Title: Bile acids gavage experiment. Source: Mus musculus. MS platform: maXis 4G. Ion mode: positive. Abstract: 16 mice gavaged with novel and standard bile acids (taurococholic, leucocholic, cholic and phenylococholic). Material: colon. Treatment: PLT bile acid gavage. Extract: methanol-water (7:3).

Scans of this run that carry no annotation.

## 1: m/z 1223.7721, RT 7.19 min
STRONG, over 50%	482.3206
MEDIUM, 10 to 50%	483.3236 524.3677 546.3523 963.6527 964.6351
WEAK, up to 10%	301.1263 341.2975 464.3272 482.2491 484.3121 496.3459 504.3006 525.3716 547.3557 966.8176 1007.6509

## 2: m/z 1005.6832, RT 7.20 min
STRONG, over 50%	524.3680
MEDIUM, 10 to 50%	482.3212 525.3706
WEAK, up to 10%	104.1111 184.0739 341.3030 464.3098 483.3269 506.3585 526.3728

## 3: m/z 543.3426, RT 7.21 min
STRONG, over 50%	487.2762
MEDIUM, 10 to 50%	104.1109
WEAK, up to 10%	146.9831 184.0737 341.3030 477.2265 488.2794 495.2353 506.3582 513.8046 524.3681 534.2446 543.3427

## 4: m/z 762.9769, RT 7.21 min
STRONG, over 50%	524.3665
MEDIUM, 10 to 50%	184.0720 525.3663 546.3484
WEAK, up to 10%	104.1132 185.0794 216.0505 339.2816 372.1274 414.1742 478.2179 482.3356 483.3215 496.3249 497.2451 504.3028 506.3609 527.3617

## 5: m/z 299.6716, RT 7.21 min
STRONG, over 50%	184.0748
MEDIUM, 10 to 50%	86.1022 104.1108 112.9945 131.0058 162.9495 172.9536 190.9650 192.9639 216.9765 228.9776 246.9885
WEAK, up to 10%	95.0911 124.9984 133.0107 136.9344 149.0138 154.9467 167.0213 180.9609 185.0503 185.0693 198.9654 210.9653 215.9975 229.9863 231.0117 236.0056 240.1002 241.0018 244.0226 251.9928 259.0462 270.0434 296.0399 296.0670

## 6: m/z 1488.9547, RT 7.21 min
STRONG, over 50%	524.3703
MEDIUM, 10 to 50%	525.3730 1005.6863 1006.6841
WEAK, up to 10%	104.1121 496.3420 525.3223 963.6435 964.6595 964.7386 1007.6890 1047.7540

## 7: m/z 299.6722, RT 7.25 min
STRONG, over 50%	184.0741
MEDIUM, 10 to 50%	104.1114 112.9933 125.0013 136.9338 149.0123 167.0240 172.9533 190.9646 192.9594 216.9766 228.9804 246.9923
WEAK, up to 10%	82.0781 131.0049 136.9139 138.8492 151.0247 162.9476 165.0919 180.9599 181.1094 204.9993 208.9736 210.9341 210.9599 215.9961 224.1054 240.1001 240.9525 244.0317 296.0647 297.0553

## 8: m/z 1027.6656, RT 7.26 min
STRONG, over 50%	524.3675 546.3491
MEDIUM, 10 to 50%	104.1098 504.3007 525.3755 547.3551 548.2972
WEAK, up to 10%	184.0766 341.3025 461.2591 487.2762 505.3103 546.2579 548.3533 549.3008 550.3808

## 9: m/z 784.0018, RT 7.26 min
STRONG, over 50%	524.3699
MEDIUM, 10 to 50%	104.1134 184.0735 525.3705 546.3431
WEAK, up to 10%	86.0973 105.1128 185.0793 341.3044 464.3217 480.2794 482.3191 483.3320 487.2891 496.3471 502.3151 507.3543 518.3086 526.3754 547.3677

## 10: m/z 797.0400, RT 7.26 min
STRONG, over 50%	524.3698 546.3541
MEDIUM, 10 to 50%	104.1114 487.2755 525.3726 547.3472
WEAK, up to 10%	176.1093 184.0695 338.2714 341.3082 488.2946 495.2661 496.3406 506.3668 508.2768 508.3107 519.3190 524.2695 526.3184 526.3879 527.3920 548.3611 571.2795 627.4614 739.0825

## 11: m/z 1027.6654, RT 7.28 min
STRONG, over 50%	524.3683 546.3529
MEDIUM, 10 to 50%	104.1121 504.3017 525.3691 547.3556 548.2947
WEAK, up to 10%	184.0738 258.1062 341.3002 342.3030 367.3172 482.3291 487.2729 488.2876 496.3369 497.3398 505.3082 506.3481 508.3300 522.3717 526.3030 548.3445

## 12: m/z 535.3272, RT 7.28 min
STRONG, over 50%	104.1115 184.0740 503.2437 524.3715
MEDIUM, 10 to 50%	185.0745 341.3004 367.3231 477.2249 487.2769 495.2258 504.2553 506.3573 525.3723
WEAK, up to 10%	137.1273 161.1449 169.0849 195.0091 213.9981 214.0673 236.0102 327.2834 341.2507 342.3171 363.2858 367.2436 368.3211 459.2047 474.2659 484.2769 488.2820 496.2424 505.2529 507.3696 519.3167 526.3726 533.2872

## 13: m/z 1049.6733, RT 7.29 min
STRONG, over 50%	524.3674
MEDIUM, 10 to 50%	341.3027 525.3718 526.3101
WEAK, up to 10%	104.1104 106.0546 184.0757 342.3048 421.2690 506.3557 508.3014 509.3056 522.3528 526.3723 527.3150 546.3527 1047.7295

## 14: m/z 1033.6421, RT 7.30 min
STRONG, over 50%	508.3369 524.3677
MEDIUM, 10 to 50%	367.3151 490.3261 504.3053 509.3416 525.3705 546.3527 548.2918
WEAK, up to 10%	104.1104 184.0771 185.0775 216.0629 341.2984 368.3264 444.2627 461.2565 482.3286 490.2341 491.3368 492.3464 505.3002 506.3268 506.3609 508.2738 510.3419 526.3088 526.3774 527.3221 547.3521 548.3539 549.2930 549.3145 550.3849

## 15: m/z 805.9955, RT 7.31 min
STRONG, over 50%	524.3660
MEDIUM, 10 to 50%	104.1107 184.0733 341.3027 525.3734 526.3100 546.3508 547.3505
WEAK, up to 10%	185.0792 342.3011 354.2940 421.2611 464.3099 482.2321 482.3264 487.2845 496.3301 506.3576 508.2992 508.3440 508.4310 509.3014 526.2622 526.3808 527.3224 548.2926 551.3856

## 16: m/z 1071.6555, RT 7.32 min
STRONG, over 50%	546.3512 548.2957
MEDIUM, 10 to 50%	104.1110 524.3704 547.3542 549.2985 550.3842
WEAK, up to 10%	184.0745 341.3064 487.2683 508.3021 525.3745 526.3148 526.3745 551.3867 570.2687 1069.7148

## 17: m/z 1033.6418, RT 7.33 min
STRONG, over 50%	508.3352 524.3677 550.3836
MEDIUM, 10 to 50%	104.1121 184.0681 341.3022 367.3145 482.3176 504.2997 505.3049 509.3331 510.3445 525.3716 526.3213 546.3527 548.2916 549.3000 551.4026 572.3605
WEAK, up to 10%	105.1127 258.1167 343.3100 367.2805 461.2623 483.3214 490.3319 493.3626 506.3106 506.3578 519.3292 528.3223 547.3510 548.3668 552.3876 570.2722 573.3813

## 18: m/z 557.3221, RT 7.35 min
STRONG, over 50%	104.1118 184.0744 477.2251 550.3845
MEDIUM, 10 to 50%	185.0764 341.3002 478.2317 495.2339 532.3719 534.2493 551.3865
WEAK, up to 10%	95.0910 108.1217 139.1159 221.0647 246.9888 269.9856 285.9579 342.3077 343.2984 367.3213 421.1893 483.2349 487.2762 496.2368 506.3393 506.3713 513.2474 513.2953 524.3824 525.3784 533.3777 535.2440 536.2558 546.2534 552.4070

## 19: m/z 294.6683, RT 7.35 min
STRONG, over 50%	184.0747 190.9639
MEDIUM, 10 to 50%	104.1112 136.9346 172.9532 180.9629 216.9790 228.9785
WEAK, up to 10%	81.0056 86.1020 112.9915 114.0021 123.1184 125.0061 131.0078 139.8926 149.0154 162.9483 167.0276 174.9859 179.0658 185.0809 192.9555 198.9644 208.9725 210.9674 213.9972 217.9864 229.9871 230.9981 232.0090 236.9459 236.9790 240.1080 244.0285 264.0327

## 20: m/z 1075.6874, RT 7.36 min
STRONG, over 50%	550.3859
MEDIUM, 10 to 50%	524.3679 546.3558 548.2949 551.3876
WEAK, up to 10%	104.1105 184.0738 341.3020 487.2753 525.3752 526.3093 547.3552 549.2990 550.3067 552.3882 572.3657 1073.7538

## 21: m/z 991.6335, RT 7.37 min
STRONG, over 50%	466.3255
MEDIUM, 10 to 50%	341.3038 467.3300 524.3660 525.3662 526.3124
WEAK, up to 10%	104.1107 155.0105 184.0732 294.3142 312.3230 342.3024 421.2640 422.2702 423.2816 448.3196 468.3324 508.2995 527.3058 546.3461 572.3610

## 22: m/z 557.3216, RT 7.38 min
STRONG, over 50%	104.1106 184.0757 477.2198 495.2345 550.3864
MEDIUM, 10 to 50%	341.2996 487.2672 496.2435 513.2950 534.2497 535.2491 551.3854
WEAK, up to 10%	125.0067 139.0784 164.0022 179.1893 195.0123 219.0458 235.1241 285.9522 285.9964 313.2703 342.3107 367.3119 393.3452 459.2284 478.2266 483.2515 488.2599 514.2843 524.3755 532.3860 533.3749 548.2867 552.2729 555.4683

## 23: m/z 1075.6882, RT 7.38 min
STRONG, over 50%	548.2930 550.3844
MEDIUM, 10 to 50%	104.1115 524.3699 546.3503 547.3560 549.2923 551.3863
WEAK, up to 10%	184.0725 207.9990 341.3084 342.3024 367.3232 443.2479 461.2684 466.3304 525.3710 526.3210 532.3575 550.2969 551.2779 552.3230 552.3925 570.2825 572.3694 573.3626 600.3979 1073.7688

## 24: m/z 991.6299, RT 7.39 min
STRONG, over 50%	466.3271
MEDIUM, 10 to 50%	341.3022 467.3278 524.3691 525.3660 526.3213
WEAK, up to 10%	104.1111 106.0542 155.0080 184.0760 237.1142 294.3099 313.2927 342.3042 354.3022 392.2931 421.2740 423.2834 448.3189 449.3095 464.3170 466.2394 466.2758 468.3354 469.3503 487.2726 504.3120 508.3080 509.3095 526.3770 527.3101 546.3521 550.3994 570.3041 623.2847 901.4907

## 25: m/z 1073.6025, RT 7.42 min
STRONG, over 50%	548.2946
MEDIUM, 10 to 50%	524.3704 546.3493 547.3576 549.2957 550.3844
WEAK, up to 10%	86.1014 104.1111 184.0729 207.9967 341.2999 443.2603 487.2816 508.3025 525.3749 526.3155 546.2673 548.2153 550.3004 551.3869 552.3392 552.3836 623.3237

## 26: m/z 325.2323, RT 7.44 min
STRONG, over 50%	136.9312 190.9624
MEDIUM, 10 to 50%	118.9232 154.9446 172.9550 184.0726 228.9795 246.9854
WEAK, up to 10%	91.0797 95.0868 102.9325 109.1037 149.0161 197.1358 210.9688 213.9792 216.9725 236.9819 244.0202 254.0984 263.9068 264.9960 267.9883 304.0113 306.2792

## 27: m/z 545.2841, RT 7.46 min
STRONG, over 50%	104.1116 341.3021 461.2615 487.2764
MEDIUM, 10 to 50%	146.9854 184.0740 207.9986 443.2504 477.2281 488.2766 495.2395 534.2480
WEAK, up to 10%	88.0430 105.1096 106.0541 120.9711 155.0153 176.9921 189.9865 195.0034 282.0404 286.0089 342.3058 381.2925 421.2668 459.2208 462.2636 478.2318 485.2556 486.2713 489.2890 493.2596 496.2309 504.2447 524.3684 530.2828

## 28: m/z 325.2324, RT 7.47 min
STRONG, over 50%	190.9651
MEDIUM, 10 to 50%	88.0431 136.9356 154.9440 172.9542 184.0754 210.9644 213.9796 228.9816 246.9889
WEAK, up to 10%	102.9287 104.1153 118.9236 131.0058 156.9444 163.9557 171.0149 186.9915 188.9223 192.9560 194.9512 195.9746 201.1231 216.9827 230.9908 242.0106 244.9244 246.9252 251.9990 259.9850

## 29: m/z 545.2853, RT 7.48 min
STRONG, over 50%	104.1108 341.3019 461.2625 487.2762
MEDIUM, 10 to 50%	146.9840 184.0751 207.9990 443.2487 477.2261 488.2843 495.2380 524.3695 534.2374
WEAK, up to 10%	83.0558 86.1010 105.1157 106.0543 161.9923 176.9912 189.9939 195.0017 260.0538 282.0328 341.2345 342.3069 459.2180 461.1844 462.2545 478.2251 485.2641 486.2651 489.2719 496.2424 513.2567 525.3718 530.2727

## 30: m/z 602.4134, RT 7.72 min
STRONG, over 50%	184.0739
MEDIUM, 10 to 50%	104.1115 185.0789 341.3030 602.4125
WEAK, up to 10%	86.1008 95.0882 98.9893 125.0077 149.0141 155.0112 173.0290 183.1471 261.0346 263.1106 301.1329 335.0708 342.3102 393.3320 419.3496 477.2158 513.2240 513.3002 530.7290

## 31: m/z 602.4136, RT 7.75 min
STRONG, over 50%	184.0759
MEDIUM, 10 to 50%	104.1110 341.3060
WEAK, up to 10%	87.1057 88.0457 93.0754 95.0899 111.1233 123.1243 125.0071 135.0087 143.0859 148.0066 155.0114 162.9990 173.0211 177.1322 185.0769 194.9974 199.0264 207.9949 249.1105 261.0462 263.1157 267.2548 295.1118 342.3033 393.3365 419.3508 420.3488 431.1837 447.2830 477.2168 495.2391 584.4041 602.4186

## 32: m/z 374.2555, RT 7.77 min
STRONG, over 50%	167.0245 337.2046
MEDIUM, 10 to 50%	93.0761 95.0913 109.1061 131.0042 137.1376 147.1171 149.0136 149.1355 161.1336 175.1479 223.0505 245.2247 263.2342 319.1944 337.2724 338.2088 355.2092
WEAK, up to 10%	91.0622 97.1067 105.0689 107.0924 112.9952 119.0890 121.1049 123.0836 123.1204 125.0994 133.1033 163.1524 185.0347 189.1674 209.0731 264.2401 338.2744

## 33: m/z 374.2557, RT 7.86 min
STRONG, over 50%	245.2246 263.2361 337.2033
MEDIUM, 10 to 50%	81.0748 95.0909 105.0745 107.0884 109.1055 121.1034 123.1196 131.0045 133.1042 135.1193 137.1336 147.1182 149.0142 149.1356 151.1500 161.1325 163.1489 167.0247 175.1506 189.1625 246.2256 264.2397 319.1941 337.2723 338.2047 355.2105
WEAK, up to 10%	97.1049 119.0901 165.1667 179.1846 197.1193 203.1822 338.2723

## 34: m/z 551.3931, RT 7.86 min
STRONG, over 50%	184.0741 374.2570
MEDIUM, 10 to 50%	197.1201 207.9981 243.1408 263.2343 319.1929 337.2071 337.2702 355.2157 367.3230 374.7562 375.2609 393.2303 461.2645 462.2643 548.2968 549.2949
WEAK, up to 10%	104.1103 109.1038 149.0153 149.1359 167.0266 185.0765 195.0020 206.1242 338.2079 338.2753 341.3004 342.3044 368.3172 369.3368 377.2684 394.2420 394.7694 443.2566

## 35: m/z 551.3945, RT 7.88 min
STRONG, over 50%	184.0732
MEDIUM, 10 to 50%	185.0775 206.1242 207.9955 337.2058 341.3068 367.3169 369.3290 374.2552 374.7517 393.2276 461.2591 462.2670 548.2950 549.3044
WEAK, up to 10%	104.1094 109.1050 123.1199 149.1303 189.9866 194.9996 195.0948 197.0868 197.1224 263.2303 293.2793 319.1902 338.2030 347.2020 355.2083 375.7707 377.2657 394.2274 443.2330 461.2140 534.3096

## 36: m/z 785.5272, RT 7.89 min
STRONG, over 50%	184.0737 431.2505
MEDIUM, 10 to 50%	432.2524
WEAK, up to 10%	185.0781 191.0091 341.1758 377.2560 427.2848 433.2678 483.2369

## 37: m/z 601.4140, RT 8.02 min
STRONG, over 50%	323.1936
MEDIUM, 10 to 50%	86.0998 104.1112 146.9830 324.2009 341.3004 541.3240 542.3265
WEAK, up to 10%	105.1183 109.1030 155.0134 163.0171 167.0173 208.0030 209.1126 210.0861 224.9810 228.9849 261.0345 267.2668 291.1553 321.1731 325.1195 327.1433 340.2873 342.3057 359.2468 393.3350 395.3010 395.3475 419.3488 453.2398 459.2253 497.3019 541.2806 543.3271

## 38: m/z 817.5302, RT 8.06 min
STRONG, over 50%	169.0275 184.0738
MEDIUM, 10 to 50%	297.2748 409.2667
WEAK, up to 10%	113.0044 137.1358 143.1048 150.1288 151.0774 167.2147 170.0384 177.1141 179.0699 185.0794 234.1055 239.2371 253.2465 267.1797 338.2695 361.2904 410.2579 414.1772 461.2571 522.3158 562.2222

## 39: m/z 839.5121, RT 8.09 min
STRONG, over 50%	431.2531
MEDIUM, 10 to 50%	184.0729 432.2548 433.2600 457.2693 459.2693 459.2945
WEAK, up to 10%	103.0807 111.1188 125.1400 135.1135 169.0283 181.0877 183.1348 191.0171 197.1885 215.0712 258.1049 265.1116 271.1163 333.1192 338.1835 340.1102 341.3065 377.2667 403.2801 432.2134 455.2073 458.2640 459.2168 460.1981 463.3052 479.1866 554.1439 698.1617 837.6835

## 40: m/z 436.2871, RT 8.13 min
STRONG, over 50%	113.0027 169.0269
MEDIUM, 10 to 50%	123.0491
WEAK, up to 10%	106.0451 109.1044 114.0112 123.1237 135.0895 150.0063 155.0213 170.0319 171.0375 190.9604 193.1158 293.1578 310.8860 313.2516 381.1729
